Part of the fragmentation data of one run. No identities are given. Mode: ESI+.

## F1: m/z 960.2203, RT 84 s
intense (above 30% of base peak): 339.1830; 644.0094. moderate (10-30%): 340.1844; 341.1961; 357.1881; 645.0206. faint (below 10%): 342.2020; 358.1889; 622.0249; 623.0263.

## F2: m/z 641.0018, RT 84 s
intense (above 30% of base peak): 602.0205. moderate (10-30%): 603.0288; 640.9979. faint (below 10%): 354.9362; 455.9891; 518.0054; 582.0100; 622.0269.

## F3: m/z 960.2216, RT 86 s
intense (above 30% of base peak): 339.1821; 644.0108. moderate (10-30%): 340.1877; 341.1984; 342.2056; 645.0157. faint (below 10%): 339.2831; 343.1785; 343.2139; 357.1922; 622.0286; 646.0206; 647.0286.

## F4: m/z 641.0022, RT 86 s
intense (above 30% of base peak): 602.0216. moderate (10-30%): 603.0267; 641.0040. faint (below 10%): 325.2043; 444.7968; 456.0014; 510.8167; 539.9924; 602.1082; 622.0323.

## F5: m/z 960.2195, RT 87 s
intense (above 30% of base peak): 339.1831; 644.0137. moderate (10-30%): 340.1872; 341.1967; 357.1958. faint (below 10%): 342.2004; 622.0337; 645.0256.

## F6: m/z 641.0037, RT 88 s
intense (above 30% of base peak): 602.0212. moderate (10-30%): 341.2006; 603.0278; 622.0336; 641.0032. faint (below 10%): 549.0815.

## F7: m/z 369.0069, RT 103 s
intense (above 30% of base peak): 58.9228; 100.9372; 120.9461; 247.9163; 270.9710; 271.9148; 288.9176; 297.9765; 308.9807.

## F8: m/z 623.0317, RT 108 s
intense (above 30% of base peak): 477.9850; 540.0037; 623.0320. moderate (10-30%): 393.9628; 413.9701; 415.9665; 455.9820; 475.9912; 558.0149. faint (below 10%): 289.9302; 331.9434; 351.9514; 457.9795; 541.0069.

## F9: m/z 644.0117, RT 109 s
intense (above 30% of base peak): 602.0236; 644.0105. moderate (10-30%): 603.0325. faint (below 10%): 224.9229; 292.8453; 522.7759; 582.0186; 622.0305.

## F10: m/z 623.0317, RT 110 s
intense (above 30% of base peak): 477.9850; 540.0041; 623.0314. moderate (10-30%): 393.9632; 413.9696; 415.9658; 455.9835; 475.9898; 541.0052; 558.0152. faint (below 10%): 289.9297; 331.9435; 351.9513; 457.9795.

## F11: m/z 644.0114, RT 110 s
intense (above 30% of base peak): 602.0183; 644.0090. moderate (10-30%): 603.0185; 622.0222. faint (below 10%): 327.2234; 517.9991; 519.9970; 562.0054; 582.0175; 623.0349; 637.9575; 639.9739; 640.9891.

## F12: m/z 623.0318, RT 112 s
intense (above 30% of base peak): 477.9852; 540.0042; 623.0316. moderate (10-30%): 393.9631; 413.9708; 415.9660; 455.9828; 475.9895; 541.0058; 558.0149. faint (below 10%): 289.9307; 331.9441; 351.9499; 457.9797.

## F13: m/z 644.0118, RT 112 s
intense (above 30% of base peak): 602.0231; 644.0116. moderate (10-30%): 582.0109; 603.0229; 622.0330. faint (below 10%): 518.0023; 520.0172; 529.2875; 540.0046; 637.9750; 639.9648.

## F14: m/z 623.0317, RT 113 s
intense (above 30% of base peak): 477.9850; 540.0040; 623.0323. moderate (10-30%): 331.9426; 393.9636; 413.9703; 415.9662; 455.9828; 475.9904; 558.0152. faint (below 10%): 289.9316; 351.9511; 457.9781; 541.0054.

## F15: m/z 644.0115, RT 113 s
intense (above 30% of base peak): 602.0234; 644.0129. moderate (10-30%): 622.0292. faint (below 10%): 331.9406; 478.8206; 480.9922; 540.0023; 562.0081; 582.0120; 583.0153; 603.0226; 623.0304; 637.9751; 639.9702.

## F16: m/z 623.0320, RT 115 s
intense (above 30% of base peak): 477.9857; 540.0040; 623.0319. moderate (10-30%): 331.9438; 393.9635; 413.9695; 415.9665; 455.9821; 475.9904; 541.0072; 558.0151. faint (below 10%): 289.9307; 351.9509; 457.9786.

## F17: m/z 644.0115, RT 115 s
intense (above 30% of base peak): 602.0194; 644.0114. faint (below 10%): 157.0649; 327.9931; 415.0308; 517.9913; 540.0034; 540.9579; 574.7023; 582.0158; 622.0295; 639.9692.

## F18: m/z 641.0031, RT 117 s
intense (above 30% of base peak): 602.0264; 622.0334. moderate (10-30%): 603.0250; 604.0372; 641.0086. faint (below 10%): 582.0119.

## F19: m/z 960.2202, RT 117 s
intense (above 30% of base peak): 339.1830; 644.0128. moderate (10-30%): 340.1891; 341.1981; 357.1947. faint (below 10%): 158.9412; 226.9432; 342.2107; 343.2168; 420.1862; 622.0278; 645.0179.

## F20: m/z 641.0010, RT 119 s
intense (above 30% of base peak): 602.0204; 603.0374; 641.0071. moderate (10-30%): 288.9073; 513.3821; 540.0032; 552.8861; 622.0328.

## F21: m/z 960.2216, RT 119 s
intense (above 30% of base peak): 339.1833; 341.1985; 644.0095. moderate (10-30%): 340.1871; 357.1956; 645.0154. faint (below 10%): 90.9443; 341.1504; 342.2044; 358.1983; 646.0123.

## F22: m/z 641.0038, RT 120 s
intense (above 30% of base peak): 602.0190. moderate (10-30%): 622.0196; 641.0009. faint (below 10%): 472.8206; 504.7971; 514.7993; 518.0039; 532.8417; 562.0240; 582.0099.

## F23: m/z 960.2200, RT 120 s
intense (above 30% of base peak): 339.1812; 341.1971; 644.0099. moderate (10-30%): 340.1858; 645.0156. faint (below 10%): 341.1537; 342.2082; 357.1877; 358.2003; 623.0187; 646.0173.

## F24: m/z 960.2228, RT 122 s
intense (above 30% of base peak): 339.1828; 644.0111. moderate (10-30%): 340.1843; 341.1982; 342.2000; 645.0103. faint (below 10%): 337.1644; 341.1634; 343.2121; 357.1948; 622.0201.

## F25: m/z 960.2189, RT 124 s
intense (above 30% of base peak): 339.1822; 644.0115. moderate (10-30%): 340.1868; 341.1990; 357.1968; 645.0162. faint (below 10%): 158.9398; 342.2064; 358.1882; 622.0214; 651.7771.

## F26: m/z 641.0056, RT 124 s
intense (above 30% of base peak): 602.0217. moderate (10-30%): 325.2026; 603.0339; 641.0009. faint (below 10%): 250.9209; 366.8700; 538.8380.

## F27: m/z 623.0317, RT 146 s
intense (above 30% of base peak): 477.9851; 540.0042; 623.0314. moderate (10-30%): 393.9627; 413.9708; 415.9664; 455.9827; 475.9891; 558.0148. faint (below 10%): 289.9309; 331.9441; 351.9506; 457.9763; 541.0056.

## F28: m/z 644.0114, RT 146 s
intense (above 30% of base peak): 602.0174; 644.0116. faint (below 10%): 307.9814; 477.9944; 603.0342; 622.0272.

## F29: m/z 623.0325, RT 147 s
intense (above 30% of base peak): 477.9859; 540.0037; 623.0311. moderate (10-30%): 331.9434; 393.9631; 413.9704; 415.9667; 455.9820; 475.9894; 558.0157. faint (below 10%): 289.9307; 351.9510; 457.9790; 541.0068.

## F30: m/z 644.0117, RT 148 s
intense (above 30% of base peak): 602.0225; 644.0083. faint (below 10%): 515.3734; 582.0153; 603.0092; 637.9658.

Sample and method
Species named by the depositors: Rivulariaceae
Instrument: maXis
This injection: method: C18 reversed phase LC-MS/MS, maXis Q-TOF, ESI
Title: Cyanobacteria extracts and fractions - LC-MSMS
